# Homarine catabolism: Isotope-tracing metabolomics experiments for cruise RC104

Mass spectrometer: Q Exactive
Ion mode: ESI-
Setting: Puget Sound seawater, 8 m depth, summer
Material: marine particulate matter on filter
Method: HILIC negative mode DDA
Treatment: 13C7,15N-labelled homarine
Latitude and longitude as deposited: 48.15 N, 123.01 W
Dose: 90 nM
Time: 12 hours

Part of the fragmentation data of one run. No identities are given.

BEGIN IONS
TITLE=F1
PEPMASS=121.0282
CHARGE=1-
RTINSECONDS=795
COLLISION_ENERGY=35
121.0283 100
93.0332 45
94.9917 29
65.9973 26
65.0132 15
94.0284 12
80.0700 11
96.0988 11
END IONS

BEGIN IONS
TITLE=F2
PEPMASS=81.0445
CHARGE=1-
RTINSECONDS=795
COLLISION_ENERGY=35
81.0446 100
65.0133 18
78.9578 9
64.0181 4
61.9448 1
END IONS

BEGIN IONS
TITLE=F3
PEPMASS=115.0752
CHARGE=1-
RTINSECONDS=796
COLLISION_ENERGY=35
115.0753 100
74.9925 45
71.0126 17
73.0395 14
71.0490 10
72.1033 7
109.9948 5
59.0127 4
END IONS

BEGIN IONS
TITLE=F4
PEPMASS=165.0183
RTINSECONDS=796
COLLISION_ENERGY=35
121.0283 100
90.9701 10
165.0185 8
149.0084 4
82.0398 4
77.0384 4
END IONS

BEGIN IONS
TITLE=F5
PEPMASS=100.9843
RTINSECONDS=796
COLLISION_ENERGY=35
74.9926 100
56.9946 33
58.0286 22
90.1165 8
END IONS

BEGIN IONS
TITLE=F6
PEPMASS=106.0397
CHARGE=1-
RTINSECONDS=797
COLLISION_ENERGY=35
106.0398 100
65.0133 14
64.0180 10
59.9953 1
79.0288 1
73.0556 1
END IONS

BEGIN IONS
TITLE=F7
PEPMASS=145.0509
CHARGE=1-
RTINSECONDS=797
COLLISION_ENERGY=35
118.0398 100
145.0509 40
100.9245 10
78.9854 7
79.0769 7
82.0629 6
102.0223 6
END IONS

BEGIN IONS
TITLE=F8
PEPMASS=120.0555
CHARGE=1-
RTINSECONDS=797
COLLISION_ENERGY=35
120.0555 100
79.0288 5
65.0133 5
61.9871 4
65.9972 2
105.0322 2
END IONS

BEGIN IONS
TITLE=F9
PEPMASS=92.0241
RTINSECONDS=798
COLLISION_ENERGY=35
65.0133 100
92.0241 70
50.0024 5
75.9890 4
END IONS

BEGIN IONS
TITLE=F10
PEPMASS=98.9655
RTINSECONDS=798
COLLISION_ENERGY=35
82.9528 100
76.0601 58
76.0132 40
END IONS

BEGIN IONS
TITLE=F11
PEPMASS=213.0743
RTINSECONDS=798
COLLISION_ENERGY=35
213.0780 100
64.9690 21
149.1155 12
63.9612 10
147.0999 8
142.0041 5
93.0527 3
141.0006 3
92.0493 3
136.0427 3
157.0154 2
148.1122 2
137.0462 2
156.0114 1
65.9684 1
146.0967 1
66.9648 1
END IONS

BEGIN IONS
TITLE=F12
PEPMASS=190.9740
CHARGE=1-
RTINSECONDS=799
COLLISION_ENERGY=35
190.9742 100
164.9386 5
132.9832 2
90.9701 2
150.9581 1
74.9926 1
172.9634 1
134.9810 1
END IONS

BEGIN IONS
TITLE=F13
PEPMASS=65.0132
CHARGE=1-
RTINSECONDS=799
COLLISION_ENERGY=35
65.0133 100
64.0055 3
64.9690 1
END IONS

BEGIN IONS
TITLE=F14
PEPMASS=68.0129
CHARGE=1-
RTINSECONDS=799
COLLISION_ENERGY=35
68.0129 100
50.0024 38
65.9973 3
END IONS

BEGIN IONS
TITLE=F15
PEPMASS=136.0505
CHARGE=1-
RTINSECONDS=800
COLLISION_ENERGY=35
136.0507 100
118.0400 47
76.9901 45
67.0289 43
96.0315 40
63.9613 29
106.0395 27
66.9020 24
END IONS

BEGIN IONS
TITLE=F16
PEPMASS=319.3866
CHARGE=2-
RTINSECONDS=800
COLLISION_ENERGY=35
266.9416 100
280.4175 82
293.4073 81
258.9214 77
292.9196 72
258.4231 65
270.9135 65
245.4331 61
257.9225 59
245.9313 57
266.9273 53
271.4144 47
271.9120 42
310.9306 37
267.9418 35
292.9044 33
293.9054 32
253.9376 31
END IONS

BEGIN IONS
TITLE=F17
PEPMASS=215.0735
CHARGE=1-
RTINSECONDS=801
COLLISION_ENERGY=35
215.0735 100
66.9648 22
148.9609 17
149.1154 12
65.9570 12
147.0998 8
144.0079 5
174.9403 5
142.9963 5
143.9997 4
93.0526 4
159.0106 3
192.9511 3
132.9833 3
92.0494 3
138.0385 2
74.9926 2
158.0073 2
END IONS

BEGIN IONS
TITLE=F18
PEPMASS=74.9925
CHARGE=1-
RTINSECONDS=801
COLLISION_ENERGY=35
74.9925 100
END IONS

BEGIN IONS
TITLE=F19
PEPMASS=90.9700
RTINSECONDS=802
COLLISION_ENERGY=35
90.9701 100
74.9895 8
50.0024 3
59.9660 1
58.9296 1
81.8795 1
END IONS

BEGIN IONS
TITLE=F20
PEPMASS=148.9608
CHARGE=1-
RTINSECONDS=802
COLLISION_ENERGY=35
148.9609 100
74.9926 54
106.0398 2
END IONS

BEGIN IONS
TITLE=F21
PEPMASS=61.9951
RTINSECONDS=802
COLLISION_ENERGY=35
61.9871 100
61.9951 24
END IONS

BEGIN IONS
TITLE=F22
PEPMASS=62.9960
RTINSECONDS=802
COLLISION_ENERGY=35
62.9961 100
60.9919 1
END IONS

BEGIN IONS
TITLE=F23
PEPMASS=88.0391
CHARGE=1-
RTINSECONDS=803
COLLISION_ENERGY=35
88.0391 100
66.3112 16
61.3972 11
51.9845 11
63.6501 11
66.3132 11
73.6867 11
61.1314 10
53.6997 10
63.7233 10
70.8083 10
END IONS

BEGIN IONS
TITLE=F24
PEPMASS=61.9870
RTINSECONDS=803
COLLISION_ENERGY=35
61.9871 100
61.9951 23
END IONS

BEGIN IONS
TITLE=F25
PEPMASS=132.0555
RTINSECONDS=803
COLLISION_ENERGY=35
91.0289 100
132.0556 94
67.0289 74
115.0024 35
74.9926 31
105.0445 30
71.0127 25
81.0445 17
65.0133 15
88.0392 8
93.0001 6
64.0179 6
77.0133 4
74.9904 4
89.0232 4
112.9644 4
50.0024 4
74.8856 3
END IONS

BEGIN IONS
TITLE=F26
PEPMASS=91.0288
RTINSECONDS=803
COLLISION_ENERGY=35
91.0289 100
74.9895 85
50.0024 23
59.0724 6
59.9661 6
81.0189 5
END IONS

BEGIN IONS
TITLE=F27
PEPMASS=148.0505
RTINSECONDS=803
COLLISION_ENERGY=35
74.9926 100
148.0506 24
146.0965 11
92.0494 10
106.0400 7
65.0133 6
105.0448 4
121.0397 3
END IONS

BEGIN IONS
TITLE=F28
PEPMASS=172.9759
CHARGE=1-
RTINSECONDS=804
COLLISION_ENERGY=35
132.9832 100
172.9760 100
74.9925 53
90.9701 16
154.9464 16
132.0555 7
146.0348 5
65.0132 4
133.9839 3
END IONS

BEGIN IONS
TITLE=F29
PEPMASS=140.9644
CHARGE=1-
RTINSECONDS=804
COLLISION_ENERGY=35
74.9925 100
63.9612 5
END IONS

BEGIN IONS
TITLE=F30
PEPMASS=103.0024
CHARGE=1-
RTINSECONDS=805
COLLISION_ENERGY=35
59.0126 100
74.9925 40
76.9899 15
78.9417 8
88.0054 8
92.9606 8
END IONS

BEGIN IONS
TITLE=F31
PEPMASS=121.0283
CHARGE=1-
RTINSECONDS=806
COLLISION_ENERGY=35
121.0285 100
93.0333 38
94.9919 24
65.9973 20
END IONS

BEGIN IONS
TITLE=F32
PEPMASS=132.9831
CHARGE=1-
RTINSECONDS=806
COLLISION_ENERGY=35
132.9832 100
115.0025 16
74.9925 10
71.0126 9
93.0001 3
72.9919 2
89.0232 2
91.0288 2
65.0132 1
106.0398 1
67.0290 1
82.0396 1
END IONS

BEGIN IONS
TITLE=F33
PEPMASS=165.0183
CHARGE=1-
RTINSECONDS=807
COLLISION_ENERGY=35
121.0284 100
165.0186 8
90.9701 6
77.0384 4
82.0398 3
END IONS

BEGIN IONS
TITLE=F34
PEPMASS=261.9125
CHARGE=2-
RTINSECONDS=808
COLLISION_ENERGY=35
257.9287 100
261.9125 62
235.9330 61
74.9926 38
244.9386 30
270.9185 30
231.9492 29
258.4297 25
236.4344 22
224.9419 21
245.4395 18
428.8864 15
248.9233 15
222.9434 13
271.4187 13
60.9919 13
215.9371 11
72.1737 10
END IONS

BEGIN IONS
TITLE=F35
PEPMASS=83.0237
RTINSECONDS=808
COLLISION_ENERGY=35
83.0238 100
65.0133 1
66.9581 1
END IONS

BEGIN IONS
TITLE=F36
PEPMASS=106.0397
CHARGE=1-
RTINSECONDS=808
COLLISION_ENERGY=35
106.0398 100
65.0133 16
64.0180 12
59.9952 2
79.9567 1
51.0611 1
END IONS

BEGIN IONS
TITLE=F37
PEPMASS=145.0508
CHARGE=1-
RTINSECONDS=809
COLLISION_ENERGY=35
118.0399 100
145.0509 46
100.9248 12
65.0133 12
77.0133 10
101.0595 10
102.0550 8
127.0202 7
79.0513 7
112.0838 7
106.0337 6
END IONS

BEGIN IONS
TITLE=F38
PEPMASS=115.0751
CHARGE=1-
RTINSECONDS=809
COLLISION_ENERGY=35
115.0752 100
74.9925 37
71.0125 23
73.0395 15
71.0490 14
59.0126 5
54.0061 5
END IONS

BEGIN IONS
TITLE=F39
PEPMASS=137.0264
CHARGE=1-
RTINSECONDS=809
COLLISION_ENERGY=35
119.0159 100
74.0227 52
137.0267 35
93.0333 18
74.9986 18
78.9579 12
92.0333 12
134.9812 9
94.1223 9
109.0396 9
68.0130 8
95.0240 8
62.0220 8
88.9075 7
76.9899 7
109.8507 7
85.9552 7
END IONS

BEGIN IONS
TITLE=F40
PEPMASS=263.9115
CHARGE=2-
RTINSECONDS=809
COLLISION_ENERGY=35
224.9424 100
237.9327 82
250.9222 82
215.9366 50
259.9266 44
238.4322 35
225.4433 32
251.4222 27
216.4379 23
246.9373 22
228.9268 22
202.9472 22
237.9209 21
259.4281 19
260.4278 19
250.9103 18
224.9311 16
263.9126 14
END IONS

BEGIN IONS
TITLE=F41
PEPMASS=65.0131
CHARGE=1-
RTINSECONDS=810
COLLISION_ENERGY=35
65.0133 100
64.0054 2
64.9690 2
63.9611 1
END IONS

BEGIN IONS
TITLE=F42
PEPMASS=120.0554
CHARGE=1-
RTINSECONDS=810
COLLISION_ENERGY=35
120.0555 100
79.0288 4
65.0133 3
61.9871 3
103.9451 1
78.8979 1
END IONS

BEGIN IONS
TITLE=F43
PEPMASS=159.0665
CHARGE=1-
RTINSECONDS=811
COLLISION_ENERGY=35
78.9176 100
74.9925 78
159.0665 55
106.0399 49
132.0556 41
65.0133 36
118.0398 24
76.9900 23
132.9832 21
93.0527 18
135.9814 15
119.0476 14
97.0282 9
75.9933 8
91.0288 7
90.9699 7
90.0085 7
115.0752 7
END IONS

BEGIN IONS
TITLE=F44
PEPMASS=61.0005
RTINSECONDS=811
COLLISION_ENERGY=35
60.9918 100
END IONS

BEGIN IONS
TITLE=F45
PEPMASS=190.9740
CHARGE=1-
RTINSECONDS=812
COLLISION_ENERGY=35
190.9741 100
164.9385 6
90.9700 2
132.9831 2
150.9585 2
74.9925 1
134.9808 1
END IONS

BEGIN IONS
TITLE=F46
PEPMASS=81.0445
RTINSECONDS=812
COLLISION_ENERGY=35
81.0446 100
65.0133 18
64.0180 4
78.9578 3
END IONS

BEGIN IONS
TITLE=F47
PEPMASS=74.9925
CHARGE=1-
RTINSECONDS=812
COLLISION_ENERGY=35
74.9925 100
END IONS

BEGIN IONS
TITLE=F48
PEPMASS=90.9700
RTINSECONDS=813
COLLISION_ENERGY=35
90.9701 100
74.9895 10
50.0024 4
64.0180 1
59.9659 1
END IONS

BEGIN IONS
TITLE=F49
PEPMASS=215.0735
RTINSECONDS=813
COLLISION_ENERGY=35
215.0735 100
66.9648 22
148.9608 13
149.1155 12
65.9570 12
147.0998 8
143.9996 5
93.0527 4
142.9962 4
174.9404 3
144.0082 3
159.0107 3
132.9833 3
92.0493 2
138.0386 2
192.9512 2
139.0416 2
158.0075 2
END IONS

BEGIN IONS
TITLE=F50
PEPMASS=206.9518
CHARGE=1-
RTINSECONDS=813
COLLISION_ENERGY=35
206.9517 100
132.9832 7
74.9925 1
148.9608 1
END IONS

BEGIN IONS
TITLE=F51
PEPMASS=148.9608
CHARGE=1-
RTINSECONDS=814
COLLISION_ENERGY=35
148.9609 100
74.9926 61
75.9932 2
END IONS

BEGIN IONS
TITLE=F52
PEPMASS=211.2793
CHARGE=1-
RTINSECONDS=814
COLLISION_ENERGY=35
64.9690 100
148.1121 54
63.9612 51
141.0005 36
146.0965 33
92.0493 30
136.0427 20
156.0115 16
93.0333 4
134.0270 3
END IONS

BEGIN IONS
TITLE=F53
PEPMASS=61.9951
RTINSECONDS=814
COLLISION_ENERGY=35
61.9871 100
61.9951 24
END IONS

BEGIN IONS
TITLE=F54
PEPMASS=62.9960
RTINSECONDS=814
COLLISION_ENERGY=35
62.9961 100
END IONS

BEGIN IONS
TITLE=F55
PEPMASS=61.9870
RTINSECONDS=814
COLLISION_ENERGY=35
61.9871 100
61.9952 25
END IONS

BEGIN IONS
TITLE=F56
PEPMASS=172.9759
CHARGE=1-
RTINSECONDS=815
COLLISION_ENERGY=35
132.9832 100
172.9760 88
74.9925 48
90.9701 14
154.9464 12
132.0556 9
133.9840 4
154.9589 4
146.0350 4
65.0133 3
END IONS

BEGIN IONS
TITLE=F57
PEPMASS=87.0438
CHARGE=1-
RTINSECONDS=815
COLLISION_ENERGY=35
87.0438 100
69.0162 6
72.1184 5
54.3353 5
63.4836 5
63.5879 5
57.3539 4
52.8590 4
63.5665 4
END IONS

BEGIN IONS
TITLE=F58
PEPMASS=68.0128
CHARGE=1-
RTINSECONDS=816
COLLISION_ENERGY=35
68.0129 100
50.0024 33
65.9973 3
END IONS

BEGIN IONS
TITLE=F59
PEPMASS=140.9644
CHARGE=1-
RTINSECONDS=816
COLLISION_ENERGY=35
74.9925 100
63.9611 6
END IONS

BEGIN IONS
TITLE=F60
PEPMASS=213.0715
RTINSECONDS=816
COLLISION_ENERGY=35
64.9690 100
149.1155 61
63.9612 50
147.0998 35
142.0041 22
141.0005 16
93.0527 16
136.0427 14
92.0493 13
157.0152 12
156.0116 8
65.9684 7
148.1122 7
137.0463 7
146.0965 5
66.9648 3
END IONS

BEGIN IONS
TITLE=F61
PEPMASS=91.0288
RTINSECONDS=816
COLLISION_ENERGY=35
91.0289 100
74.9895 63
50.0024 24
64.0180 5
59.9660 4
END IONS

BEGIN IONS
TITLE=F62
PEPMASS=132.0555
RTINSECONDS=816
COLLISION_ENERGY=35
91.0289 100
132.0556 83
67.0289 58
115.0026 46
105.0446 39
71.0126 31
74.9926 27
81.0446 20
65.0133 12
93.0000 8
64.0180 5
79.9561 5
77.0133 5
88.0391 4
89.0232 4
72.9919 4
104.0440 3
END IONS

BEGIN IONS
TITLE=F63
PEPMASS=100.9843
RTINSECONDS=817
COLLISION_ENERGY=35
74.9925 100
56.9945 28
58.0286 25
60.9920 10
82.1140 8
END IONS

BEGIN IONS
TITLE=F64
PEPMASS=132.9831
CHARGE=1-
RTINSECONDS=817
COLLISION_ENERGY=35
132.9832 100
115.0024 17
71.0126 10
74.9925 9
93.0000 3
72.9919 3
89.0231 2
75.0075 1
106.0398 1
91.0289 1
65.0132 1
END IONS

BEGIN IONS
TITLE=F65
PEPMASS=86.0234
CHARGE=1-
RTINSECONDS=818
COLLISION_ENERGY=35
86.0235 100
78.3670 10
82.7201 10
53.8272 10
76.5735 9
END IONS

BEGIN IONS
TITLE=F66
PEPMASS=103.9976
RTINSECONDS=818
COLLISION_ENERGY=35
60.0079 100
78.9236 27
75.0830 25
76.9429 25
END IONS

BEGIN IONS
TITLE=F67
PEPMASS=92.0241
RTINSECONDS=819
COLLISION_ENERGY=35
65.0133 100
92.0241 72
50.0024 10
75.9892 3
51.0058 3
END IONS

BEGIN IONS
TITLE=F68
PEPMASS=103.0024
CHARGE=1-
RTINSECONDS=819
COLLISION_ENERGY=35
59.0126 100
74.9927 43
76.9902 9
57.0333 9
61.0490 7
END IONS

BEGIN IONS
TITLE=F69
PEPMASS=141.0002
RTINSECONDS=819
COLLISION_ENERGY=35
74.9926 100
63.9613 6
141.0006 5
75.9933 4
END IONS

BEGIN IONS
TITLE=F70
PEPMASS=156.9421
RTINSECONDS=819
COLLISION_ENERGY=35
90.9700 100
93.0526 42
74.9925 21
130.0399 16
133.9840 16
92.0492 10
65.0132 6
115.0289 6
156.9424 5
79.9798 4
78.9721 4
END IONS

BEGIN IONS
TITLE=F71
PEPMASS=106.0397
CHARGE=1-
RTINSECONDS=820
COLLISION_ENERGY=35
106.0398 100
65.0133 15
64.0180 10
79.0287 1
59.9952 1
END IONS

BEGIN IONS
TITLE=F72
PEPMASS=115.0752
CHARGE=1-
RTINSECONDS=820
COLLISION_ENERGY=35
115.0752 100
74.9925 38
71.0126 27
71.0488 22
73.0394 12
89.0133 7
63.8961 5
59.0125 5
79.0703 4
END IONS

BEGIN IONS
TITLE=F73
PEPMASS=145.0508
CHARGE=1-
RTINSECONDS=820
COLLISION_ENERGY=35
118.0399 100
145.0509 54
77.0132 16
101.0596 9
68.9407 9
64.0180 8
66.0984 7
68.9427 6
END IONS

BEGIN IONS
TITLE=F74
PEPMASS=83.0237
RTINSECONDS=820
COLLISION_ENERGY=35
83.0238 100
66.9580 1
65.0133 1
62.9989 1
END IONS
